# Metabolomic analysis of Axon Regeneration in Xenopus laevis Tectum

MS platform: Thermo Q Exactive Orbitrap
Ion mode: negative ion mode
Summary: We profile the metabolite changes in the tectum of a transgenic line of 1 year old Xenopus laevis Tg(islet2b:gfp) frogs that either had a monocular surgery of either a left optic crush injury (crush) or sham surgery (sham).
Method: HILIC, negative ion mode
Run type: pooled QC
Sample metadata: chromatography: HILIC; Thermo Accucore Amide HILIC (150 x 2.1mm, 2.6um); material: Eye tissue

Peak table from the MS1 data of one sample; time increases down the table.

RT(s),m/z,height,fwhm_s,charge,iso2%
416,158.846,3.7e5,4,-,-
416,286.081,3.6e5,5,1,-
416,157.872,2.5e5,6,-,-
416,249.942,2.2e5,5,-,-
416,172.083,2.1e5,9,-,-
416,178.815,1.8e5,4,-,-
416,135.970,1.8e5,12,-,-
416,157.870,1.7e5,5,-,-
416,166.832,1.6e5,4,-,-
416,161.842,1.5e5,4,-,-
416,163.839,1.2e5,4,-,-
416,176.817,1.1e5,4,-,-
416,82.971,1.0e5,65,-,-
416,221.800,1.0e5,3,-,-
416,257.819,9.9e4,4,-,-
416,207.931,9.5e4,6,-,-
416,255.822,9.2e4,4,-,-
416,223.798,9.1e4,3,-,-
416,159.869,9.0e4,6,-,-
416,128.877,7.1e4,5,-,-
416,170.833,6.8e4,5,-,-
416,224.803,6.4e4,4,-,-
416,187.860,6.0e4,4,-,-
416,107.035,5.5e4,5,-,-
416,122.035,4.9e4,13,-,-
417,129.055,1.4e5,6,-,-
417,235.084,1.2e5,6,-,-
417,134.046,1.0e5,8,-,-
417,83.024,9.4e4,8,-,-
417,90.993,7.1e4,6,-,-
417,91.011,5.7e4,14,-,-
418,172.092,1.1e5,5,-,-
420,116.927,5.2e5,6,-,-
420,101.023,7.1e4,67,-,-
421,138.859,2.7e5,4,-,-
423,140.985,3.3e5,5,-,-
423,140.912,1.3e5,7,-,-
424,144.923,5.2e5,4,-,-
424,115.920,4.9e5,4,-,-
424,193.926,1.2e5,7,-,-
